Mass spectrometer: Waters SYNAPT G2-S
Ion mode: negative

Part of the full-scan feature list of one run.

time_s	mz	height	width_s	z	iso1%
156	431.838	2.8e2	11	-	-
156	560.790	2.1e2	12	-	-
157	728.847	3.5e2	17	-	-
157	308.892	2.7e2	16	-	-
157	536.838	2.3e2	26	-	-
157	514.792	2.2e2	25	-	-
157	625.772	1.8e2	7	-	-
157	808.714	1.6e2	7	-	-
157	386.939	1.6e2	5	-	-
158	550.841	3.8e2	24	-	-
158	458.881	3.3e2	11	-	-
158	390.890	3.1e2	39	-	-
159	321.856	6.9e2	64	-	-
159	634.797	5.4e2	19	-	-
159	529.791	4.9e2	7	-	-
159	498.829	4.9e2	9	-	-
159	323.220	2.7e2	84	-	-
159	261.846	2.6e2	43	-	-
159	158.893	2.1e2	24	-	-
159	725.768	1.7e2	13	-	-
159	491.802	1.7e2	19	-	-
159	676.787	1.6e2	9	-	-
160	186.929	6.4e2	49	-	-
160	434.915	6.2e2	29	-	-
160	322.864	4.1e2	29	-	-
160	232.914	2.7e2	12	-	-
160	648.833	2.1e2	10	-	-
161	256.911	3.8e2	29	-	-
161	482.854	3.5e2	4	-	-
161	281.854	2.3e2	6	-	-
161	526.856	1.8e2	12	-	-
161	273.885	1.8e2	9	-	-
162	544.825	2.6e2	19	-	-
162	738.802	2.5e2	12	-	-
162	358.936	2.3e2	25	-	-
162	716.753	2.2e2	15	-	-
162	468.856	2.1e2	11	-	-
162	598.852	2.1e2	10	-	-
162	530.863	2.1e2	19	-	-
163	400.867	4.4e2	7	-	-
163	376.884	3.1e2	8	-	-
163	250.965	2.7e2	17	-	-
163	624.844	2.6e2	20	-	-
163	227.882	2.5e2	10	-	-
163	416.893	2.1e2	10	-	-
163	192.909	1.7e2	11	-	-
164	627.775	2.7e2	21	-	-
164	243.946	2.5e2	7	-	-
164	236.870	2.1e2	9	-	-
164	291.882	2.0e2	9	-	-
164	461.802	1.9e2	8	-	-
164	618.811	1.8e2	16	-	-
164	196.906	1.6e2	11	-	-
165	262.854	3.4e2	46	-	-
165	626.779	2.8e2	19	-	-
165	164.896	2.2e2	12	-	-
165	664.794	1.9e2	5	-	-
165	323.854	1.7e2	5	-	-
167	602.833	3.7e2	10	-	-
167	462.877	1.8e2	8	-	-
167	678.799	1.6e2	9	-	-
168	116.929	6.8e2	63	-	-
168	254.926	3.2e2	9	-	-
168	148.957	2.7e2	12	-	-
168	118.967	2.5e2	36	-	-
168	261.891	2.4e2	12	-	-
168	822.787	2.4e2	10	-	-
168	519.871	2.2e2	15	-	-
168	176.961	2.0e2	13	-	-
168	166.924	2.0e2	10	-	-
168	598.850	1.8e2	18	-	-
168	760.819	1.6e2	17	-	-
169	565.803	3.1e2	11	-	-
169	379.919	3.1e2	8	-	-
169	158.979	2.9e2	65	-	-
169	214.912	2.5e2	19	-	-
169	426.860	2.4e2	11	-	-
169	732.781	2.3e2	8	-	-
169	628.782	2.0e2	9	-	-
169	388.837	1.8e2	14	-	-
169	194.938	1.8e2	9	-	-
169	688.788	1.6e2	8	-	-
170	322.904	4.9e2	16	-	-
170	434.918	4.8e2	11	-	-
170	308.914	2.6e2	9	-	-
170	344.934	1.7e2	16	-	-
171	442.893	4.7e2	44	-	-
171	576.860	3.1e2	40	-	-
172	234.871	3.6e2	28	-	-
172	286.843	2.5e2	13	-	-
172	488.892	2.5e2	45	-	-
172	451.882	2.4e2	22	-	-
172	300.907	2.4e2	11	-	-
173	254.918	7.0e2	25	-	-
173	596.807	4.3e2	14	-	-
173	132.928	2.8e2	38	-	-
173	482.850	2.5e2	9	-	-
173	180.912	2.2e2	25	-	-
173	608.834	1.7e2	15	-	-
174	444.864	4.8e2	24	-	-
